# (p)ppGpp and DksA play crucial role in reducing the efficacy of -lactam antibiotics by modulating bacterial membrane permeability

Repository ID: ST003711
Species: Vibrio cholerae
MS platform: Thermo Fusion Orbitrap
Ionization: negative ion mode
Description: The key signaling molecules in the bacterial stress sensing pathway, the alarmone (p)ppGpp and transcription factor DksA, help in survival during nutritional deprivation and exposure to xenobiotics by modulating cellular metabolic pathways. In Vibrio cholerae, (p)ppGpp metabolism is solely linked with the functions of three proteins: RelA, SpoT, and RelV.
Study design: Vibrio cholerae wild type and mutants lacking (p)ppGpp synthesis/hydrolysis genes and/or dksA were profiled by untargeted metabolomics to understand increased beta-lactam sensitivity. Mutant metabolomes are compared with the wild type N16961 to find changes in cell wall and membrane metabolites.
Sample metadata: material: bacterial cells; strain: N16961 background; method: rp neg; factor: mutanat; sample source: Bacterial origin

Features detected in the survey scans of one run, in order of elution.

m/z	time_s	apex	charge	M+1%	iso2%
918.4710	604	2.6e4	-	-	-
506.3255	604	2.3e4	-	-	-
607.0008	604	1.9e4	-	-	-
751.0199	604	1.8e4	-	-	-
428.9780	604	1.6e4	-	-	-
284.9969	604	1.4e4	-	-	-
778.5074	604	1.2e4	-	-	-
610.9953	604	1.2e4	-	-	-
651.0068	604	1.2e4	-	-	-
677.0237	604	1.2e4	-	-	-
711.0076	604	1.1e4	-	-	-
490.9752	604	1.1e4	-	-	-
581.0053	606	2.2e4	-	-	-
840.4545	606	1.5e4	-	-	-
656.9976	606	1.4e4	-	-	-
182.9887	606	1.1e4	-	-	-
723.5098	606	1.1e4	-	-	-
447.1438	606	1.0e4	-	-	-
799.4862	608	2.3e4	1	51	-
187.9418	608	2.2e4	-	-	-
742.5400	608	2.0e4	-	-	-
509.2887	608	1.9e4	-	-	-
619.0006	608	1.7e4	-	-	-
139.0763	608	1.2e4	-	-	-
745.0295	608	1.1e4	-	-	-
704.4875	608	9.9e3	-	-	-
777.5041	609	2.6e4	-	-	-
586.9942	609	1.9e4	-	-	-
639.0069	609	1.4e4	-	-	-
844.4659	609	9.6e3	-	-	-
813.4902	611	3.6e4	1	44	-
772.4671	611	2.9e4	1	60	-
377.2730	611	2.0e4	-	-	-
174.0019	611	1.6e4	-	-	-
689.0040	611	9.9e3	-	-	-
676.4928	613	2.8e4	1	37	-
855.4623	613	1.5e4	-	-	-
408.9718	613	1.4e4	-	-	-
760.5218	613	1.1e4	-	-	-
114.9897	613	7.7e3	-	-	-
